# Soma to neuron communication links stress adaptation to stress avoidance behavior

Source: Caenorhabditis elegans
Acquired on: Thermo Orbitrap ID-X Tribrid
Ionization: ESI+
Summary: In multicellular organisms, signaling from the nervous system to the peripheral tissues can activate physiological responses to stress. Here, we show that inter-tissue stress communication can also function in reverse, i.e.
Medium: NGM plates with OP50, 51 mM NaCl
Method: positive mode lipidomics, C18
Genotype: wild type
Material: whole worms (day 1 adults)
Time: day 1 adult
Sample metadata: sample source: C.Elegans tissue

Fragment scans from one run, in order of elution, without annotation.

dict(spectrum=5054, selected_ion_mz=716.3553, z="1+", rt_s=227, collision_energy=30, peakList={86.096: 0.04, 89.060: 0.12, 120.058: 0.06, 133.086: 0.08, 184.073: 1.00})

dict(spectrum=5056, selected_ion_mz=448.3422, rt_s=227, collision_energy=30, peakList={59.060: 0.35, 88.112: 1.00, 95.085: 0.56, 97.064: 0.30, 208.215: 0.38, 234.957: 0.32, 272.069: 0.27, 304.236: 0.64, 314.667: 0.36})

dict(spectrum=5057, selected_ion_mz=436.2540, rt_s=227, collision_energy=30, peakList={72.681: 1.00, 98.019: 0.93})

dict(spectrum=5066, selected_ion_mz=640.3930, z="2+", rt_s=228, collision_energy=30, peakList={159.065: 0.07, 166.159: 0.06, 202.107: 0.17, 216.123: 1.00, 217.127: 0.07, 284.185: 0.07, 284.683: 0.09, 285.182: 0.10, 298.201: 0.14, 325.723: 0.08, 391.744: 0.25, 392.246: 0.07, 432.782: 0.18, 433.284: 0.07, 485.285: 0.12, 499.300: 0.11, 533.333: 0.25, 533.834: 0.13, 640.394: 0.51, 699.407: 0.10, 982.584: 0.22, 983.586: 0.11})

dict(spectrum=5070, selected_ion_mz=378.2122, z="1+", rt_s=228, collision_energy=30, peakList={57.034: 0.43, 67.054: 0.45, 85.065: 0.60, 95.085: 0.49, 97.065: 0.85, 99.044: 0.99, 115.075: 0.64, 123.081: 0.55, 168.013: 0.45, 176.891: 0.45, 184.074: 1.00, 252.093: 0.47})

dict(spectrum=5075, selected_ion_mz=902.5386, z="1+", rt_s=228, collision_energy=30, peakList={184.073: 1.00})

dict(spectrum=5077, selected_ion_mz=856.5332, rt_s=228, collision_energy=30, peakList={184.073: 1.00})

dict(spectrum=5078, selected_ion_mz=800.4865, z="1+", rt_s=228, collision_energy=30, peakList={86.096: 0.04, 184.073: 1.00})

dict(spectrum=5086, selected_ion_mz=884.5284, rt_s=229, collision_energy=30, peakList={184.073: 1.00})

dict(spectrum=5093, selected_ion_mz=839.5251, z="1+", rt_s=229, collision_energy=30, peakList={184.073: 1.00})

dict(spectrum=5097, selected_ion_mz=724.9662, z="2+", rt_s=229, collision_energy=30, peakList={166.159: 0.09, 184.073: 0.13, 184.169: 0.24, 202.107: 0.12, 216.123: 0.40, 285.182: 0.12, 298.202: 0.10, 325.722: 0.08, 375.768: 0.07, 426.272: 0.08, 467.303: 0.07, 476.316: 0.17, 517.356: 0.13, 517.857: 0.09, 533.332: 0.09, 574.371: 0.10, 617.907: 0.22, 618.405: 0.13, 674.923: 0.09, 724.967: 1.00, 868.554: 0.08, 1151.725: 0.12})

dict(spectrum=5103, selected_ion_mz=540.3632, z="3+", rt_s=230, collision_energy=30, peakList={177.112: 0.24, 184.074: 0.16, 184.169: 0.22, 202.108: 0.24, 284.186: 0.21, 284.683: 0.34, 285.183: 0.20, 327.202: 0.47, 334.728: 0.65, 335.231: 0.42, 375.770: 0.22, 439.637: 0.24, 456.297: 0.15, 476.323: 0.30, 476.818: 0.26, 506.667: 0.26, 507.003: 0.30, 540.364: 1.00, 585.377: 0.34, 868.555: 0.24, 869.571: 0.16, 1307.238: 0.12})

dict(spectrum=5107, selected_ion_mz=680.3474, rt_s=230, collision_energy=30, peakList={74.956: 0.10, 184.073: 1.00, 581.240: 0.11, 652.913: 0.10})

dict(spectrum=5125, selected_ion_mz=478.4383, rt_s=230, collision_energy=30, peakList={52.919: 0.06, 88.112: 0.06, 99.044: 0.08, 226.978: 0.07, 478.438: 1.00})

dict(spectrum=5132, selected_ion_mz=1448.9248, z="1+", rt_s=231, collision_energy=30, peakList={160.993: 0.05, 166.159: 0.14, 184.169: 0.27, 202.109: 0.07, 216.124: 0.15, 285.182: 0.16, 298.202: 0.18, 367.257: 0.05, 385.269: 0.08, 467.350: 0.08, 499.301: 0.11, 568.362: 0.08, 581.379: 0.08, 668.453: 0.10, 782.495: 0.06, 864.578: 0.04, 951.633: 0.06, 1033.709: 0.05, 1065.653: 0.06, 1147.744: 0.08, 1348.846: 0.07, 1448.923: 1.00})

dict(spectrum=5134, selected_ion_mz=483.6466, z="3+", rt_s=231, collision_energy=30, peakList={160.069: 0.28, 185.129: 1.00, 186.132: 0.63, 202.107: 0.35, 216.122: 0.52, 223.829: 0.37, 284.179: 0.65, 284.684: 1.00, 334.729: 0.43, 337.330: 0.65, 339.342: 0.37, 412.605: 0.69, 412.941: 0.32, 483.644: 0.51, 560.979: 0.31, 842.806: 0.31})

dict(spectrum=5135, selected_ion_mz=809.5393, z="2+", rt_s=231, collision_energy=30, peakList={166.159: 0.10, 184.073: 0.67, 184.169: 0.39, 202.107: 0.09, 285.181: 0.07, 302.195: 0.06, 385.269: 0.13, 467.336: 0.06, 517.355: 0.10, 617.906: 0.14, 618.414: 0.06, 658.944: 0.25, 659.448: 0.15, 668.461: 0.07, 759.501: 0.12, 760.001: 0.06, 809.540: 1.00, 868.547: 0.10, 1151.740: 0.11, 1152.744: 0.07, 1434.909: 0.12, 1435.918: 0.06})

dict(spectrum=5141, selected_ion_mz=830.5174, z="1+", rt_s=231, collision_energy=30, peakList={184.073: 1.00})

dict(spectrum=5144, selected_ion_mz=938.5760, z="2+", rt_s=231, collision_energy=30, peakList={166.159: 0.22, 184.073: 0.32, 184.169: 0.35, 202.108: 0.28, 216.123: 0.56, 284.187: 0.10, 285.180: 0.22, 298.201: 0.14, 346.151: 0.10, 385.270: 0.15, 485.287: 0.09, 499.301: 0.10, 730.965: 0.09, 746.938: 0.08, 788.491: 0.08, 831.519: 0.11, 832.023: 0.12, 938.575: 1.00, 1295.770: 0.08, 1578.942: 0.10, 1579.968: 0.09, 1693.966: 0.08})

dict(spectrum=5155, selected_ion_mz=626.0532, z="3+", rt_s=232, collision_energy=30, peakList={181.117: 0.10, 196.343: 0.10, 202.108: 0.44, 216.123: 0.54, 276.294: 0.10, 284.185: 0.19, 284.684: 0.19, 285.183: 0.24, 325.720: 0.14, 334.731: 0.11, 356.702: 0.12, 360.164: 0.16, 390.272: 0.12, 460.624: 0.13, 554.678: 0.22, 555.014: 0.10, 626.055: 1.00, 789.969: 0.11, 913.523: 0.12, 1533.122: 0.13})

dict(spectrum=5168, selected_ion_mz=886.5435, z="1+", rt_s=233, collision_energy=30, peakList={184.073: 1.00})

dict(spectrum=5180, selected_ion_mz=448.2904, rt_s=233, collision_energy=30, peakList={88.112: 1.00, 99.044: 0.40, 113.060: 0.38, 131.912: 0.26, 305.285: 0.26})

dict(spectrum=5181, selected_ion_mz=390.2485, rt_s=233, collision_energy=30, peakList={63.910: 0.35, 88.112: 0.43, 97.065: 0.46, 149.024: 1.00, 184.073: 0.47})

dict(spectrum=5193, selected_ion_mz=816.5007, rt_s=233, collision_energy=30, peakList={86.096: 0.04, 184.073: 1.00})

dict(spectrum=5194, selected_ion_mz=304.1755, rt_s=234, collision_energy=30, peakList={51.222: 1.00, 57.286: 0.85, 67.109: 0.81, 94.963: 0.75, 101.396: 0.75})

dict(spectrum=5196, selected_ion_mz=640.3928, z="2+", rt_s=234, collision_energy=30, peakList={166.159: 0.13, 184.073: 0.32, 202.107: 0.31, 216.123: 1.00, 284.185: 0.14, 284.683: 0.29, 285.182: 0.25, 298.201: 0.32, 325.722: 0.22, 391.743: 0.37, 392.245: 0.13, 426.272: 0.19, 432.783: 0.37, 433.283: 0.13, 485.286: 0.20, 499.299: 0.12, 533.332: 0.62, 533.834: 0.34, 640.391: 0.95, 699.404: 0.14, 982.582: 0.31, 983.586: 0.13})

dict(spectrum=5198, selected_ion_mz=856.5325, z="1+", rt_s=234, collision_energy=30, peakList={184.073: 1.00})

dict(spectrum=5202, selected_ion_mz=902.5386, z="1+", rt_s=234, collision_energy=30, peakList={184.073: 1.00})

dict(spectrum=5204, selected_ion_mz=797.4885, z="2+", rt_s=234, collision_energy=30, peakList={166.159: 0.16, 184.073: 1.00, 185.076: 0.10, 202.108: 0.17, 216.123: 0.39, 246.133: 0.33, 284.187: 0.10, 284.684: 0.11, 285.181: 0.16, 298.202: 0.11, 328.213: 0.12, 367.260: 0.09, 391.744: 0.11, 406.750: 0.10, 485.287: 0.13, 533.334: 0.10, 548.838: 0.07, 674.925: 0.07, 689.932: 0.10, 690.426: 0.08, 797.491: 0.62, 1296.790: 0.09})

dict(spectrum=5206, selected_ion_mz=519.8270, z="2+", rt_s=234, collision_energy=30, peakList={123.080: 0.71, 123.117: 0.98, 152.230: 0.50, 157.087: 0.51, 175.016: 0.43, 216.123: 1.00, 258.171: 0.72, 284.685: 0.99, 391.745: 0.49, 412.768: 0.62, 485.290: 0.65, 506.269: 0.52, 725.113: 0.51})

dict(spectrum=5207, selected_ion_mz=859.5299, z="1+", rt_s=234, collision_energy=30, peakList={184.073: 1.00, 185.077: 0.05})

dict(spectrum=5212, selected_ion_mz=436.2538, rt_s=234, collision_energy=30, peakList={84.081: 0.83, 97.065: 1.00, 113.059: 0.83, 431.488: 0.82})

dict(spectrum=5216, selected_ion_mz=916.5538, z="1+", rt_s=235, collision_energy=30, peakList={184.073: 1.00})

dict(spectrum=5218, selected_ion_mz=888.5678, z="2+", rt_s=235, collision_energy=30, peakList={166.159: 0.05, 184.073: 1.00, 184.169: 0.12, 185.077: 0.07, 202.107: 0.07, 216.122: 0.16, 298.202: 0.06, 385.270: 0.05, 640.424: 0.05, 738.476: 0.04, 738.979: 0.05, 782.009: 0.08, 888.579: 0.04, 1479.958: 0.04, 1480.940: 0.04, 1593.961: 0.04})

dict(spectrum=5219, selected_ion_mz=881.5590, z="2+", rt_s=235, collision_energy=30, peakList={184.073: 1.00, 184.169: 0.08, 185.077: 0.05, 246.134: 0.07, 698.451: 0.08, 699.463: 0.18, 823.450: 0.08, 881.557: 0.20})

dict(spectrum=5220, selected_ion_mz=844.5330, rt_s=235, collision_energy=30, peakList={184.073: 1.00})

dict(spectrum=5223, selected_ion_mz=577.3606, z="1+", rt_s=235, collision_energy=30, peakList={109.100: 0.26, 138.060: 0.18, 139.087: 1.00, 189.878: 0.20, 341.304: 0.64})

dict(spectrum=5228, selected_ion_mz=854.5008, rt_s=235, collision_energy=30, peakList={123.117: 0.13, 184.073: 1.00, 185.076: 0.06, 202.107: 0.08, 216.123: 0.28, 285.182: 0.07, 298.200: 0.05, 854.511: 0.08})

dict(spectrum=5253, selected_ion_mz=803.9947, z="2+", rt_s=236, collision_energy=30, peakList={166.159: 0.05, 184.073: 1.00, 185.077: 0.07, 202.108: 0.07, 216.123: 0.24, 298.201: 0.07, 413.758: 0.07, 555.343: 0.09, 555.850: 0.04, 696.933: 0.09, 803.995: 0.31, 1026.610: 0.06, 1309.806: 0.08})

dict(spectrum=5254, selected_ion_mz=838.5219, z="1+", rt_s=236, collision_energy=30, peakList={184.073: 1.00, 185.077: 0.07})

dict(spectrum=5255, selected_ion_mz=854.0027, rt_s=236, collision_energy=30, peakList={123.117: 0.08, 184.073: 1.00, 185.077: 0.07, 202.107: 0.05, 216.123: 0.19, 298.201: 0.05, 854.007: 0.04})

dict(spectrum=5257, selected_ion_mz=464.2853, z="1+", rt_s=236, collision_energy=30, peakList={56.904: 0.54, 88.112: 0.89, 123.081: 1.00, 285.937: 0.51, 333.938: 0.53})

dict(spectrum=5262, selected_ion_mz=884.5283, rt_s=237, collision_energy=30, peakList={184.073: 1.00})

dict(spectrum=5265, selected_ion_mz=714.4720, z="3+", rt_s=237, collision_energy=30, peakList={184.073: 1.00, 202.108: 0.07, 341.243: 0.04, 476.316: 0.06, 714.472: 0.50})

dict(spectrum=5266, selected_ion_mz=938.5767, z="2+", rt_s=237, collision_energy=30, peakList={166.159: 0.18, 184.074: 0.35, 184.169: 0.41, 202.108: 0.25, 216.122: 0.47, 284.185: 0.09, 285.181: 0.18, 298.201: 0.16, 360.167: 0.08, 367.260: 0.11, 567.360: 0.10, 605.855: 0.08, 788.991: 0.07, 831.518: 0.12, 832.020: 0.13, 889.040: 0.10, 938.575: 1.00, 940.078: 0.08, 1295.782: 0.08, 1578.948: 0.07, 1579.943: 0.08, 1693.002: 0.07})

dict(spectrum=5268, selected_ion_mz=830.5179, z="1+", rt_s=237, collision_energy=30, peakList={184.073: 1.00})

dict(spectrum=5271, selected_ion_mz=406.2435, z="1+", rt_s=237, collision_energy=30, peakList={53.860: 0.71, 69.819: 0.68, 123.081: 1.00, 224.325: 0.64})

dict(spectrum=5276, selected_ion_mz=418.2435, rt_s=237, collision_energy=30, peakList={80.478: 0.44, 88.112: 1.00, 96.154: 0.46, 101.795: 0.55, 104.345: 0.47, 107.086: 0.48, 123.080: 0.57})

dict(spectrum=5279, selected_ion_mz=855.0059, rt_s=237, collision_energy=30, peakList={123.116: 0.05, 184.073: 1.00, 185.076: 0.06, 216.123: 0.10})

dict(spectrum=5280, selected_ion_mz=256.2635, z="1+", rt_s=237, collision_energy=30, peakList={98.090: 0.07, 111.044: 0.08, 194.009: 0.06, 256.264: 1.00})

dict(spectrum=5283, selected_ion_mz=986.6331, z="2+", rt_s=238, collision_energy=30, peakList={166.159: 0.29, 202.107: 0.19, 216.122: 0.31, 284.186: 0.10, 285.182: 0.16, 298.201: 0.21, 312.714: 0.10, 341.244: 0.12, 423.324: 0.14, 485.285: 0.11, 499.305: 0.08, 581.379: 0.10, 595.896: 0.08, 624.425: 0.10, 706.500: 0.07, 824.527: 0.07, 858.060: 0.08, 920.619: 0.09, 986.633: 1.00, 1107.707: 0.08, 1265.755: 0.08, 1390.880: 0.09})

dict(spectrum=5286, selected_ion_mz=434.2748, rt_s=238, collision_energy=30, peakList={59.060: 0.45, 62.294: 0.38, 82.158: 0.35, 88.112: 1.00, 134.885: 0.34, 231.345: 0.35})

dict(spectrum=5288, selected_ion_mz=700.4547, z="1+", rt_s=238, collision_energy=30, peakList={184.073: 1.00, 700.451: 0.05})

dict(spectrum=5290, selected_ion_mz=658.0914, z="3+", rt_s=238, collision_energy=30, peakList={166.159: 0.13, 184.074: 0.11, 202.107: 0.41, 216.122: 0.42, 284.186: 0.17, 284.684: 0.11, 285.183: 0.13, 298.203: 0.12, 312.714: 0.39, 313.216: 0.18, 341.244: 0.20, 454.305: 0.21, 485.288: 0.19, 517.390: 0.12, 541.346: 0.12, 586.385: 0.19, 586.721: 0.14, 587.054: 0.12, 658.091: 1.00, 824.524: 0.13, 838.042: 0.13, 982.581: 0.12})

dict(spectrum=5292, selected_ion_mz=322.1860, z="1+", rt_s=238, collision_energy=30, peakList={51.028: 0.92, 73.838: 0.84, 99.044: 1.00, 185.421: 0.87, 213.550: 0.99, 247.613: 0.93})

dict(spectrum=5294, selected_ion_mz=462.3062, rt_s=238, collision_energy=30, peakList={59.060: 0.42, 88.112: 1.00, 99.044: 0.51, 148.877: 0.37, 152.924: 0.43, 211.875: 0.38, 304.148: 0.34, 317.782: 0.35, 320.705: 0.38, 414.678: 0.39})

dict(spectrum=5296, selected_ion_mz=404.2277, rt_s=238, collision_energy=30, peakList={58.962: 0.38, 88.112: 1.00, 99.043: 0.37, 108.939: 0.31, 167.872: 0.36, 241.919: 0.39, 266.167: 0.35})

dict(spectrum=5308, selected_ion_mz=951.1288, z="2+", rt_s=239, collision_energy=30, peakList={166.159: 0.11, 184.073: 0.15, 184.169: 0.08, 202.107: 0.13, 284.187: 0.07, 367.259: 0.07, 385.268: 0.21, 467.346: 0.09, 485.286: 0.07, 617.906: 0.10, 658.943: 0.07, 759.495: 0.09, 760.000: 0.09, 800.533: 0.10, 801.035: 0.11, 951.128: 1.00, 952.632: 0.13, 1151.732: 0.09, 1434.911: 0.11, 1435.906: 0.11, 1718.105: 0.15, 1719.087: 0.15})

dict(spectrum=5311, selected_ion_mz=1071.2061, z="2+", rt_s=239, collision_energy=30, peakList={166.159: 0.15, 184.170: 0.27, 202.107: 0.06, 285.181: 0.12, 341.245: 0.14, 367.259: 0.07, 385.268: 0.10, 423.320: 0.08, 485.286: 0.06, 568.364: 0.07, 768.469: 0.06, 879.055: 0.06, 901.089: 0.05, 901.587: 0.07, 920.107: 0.07, 1021.170: 0.06, 1033.697: 0.09, 1034.715: 0.14, 1071.205: 1.00, 1435.914: 0.06, 1719.106: 0.06, 1958.269: 0.07})

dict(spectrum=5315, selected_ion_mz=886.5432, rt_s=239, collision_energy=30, peakList={184.073: 1.00})
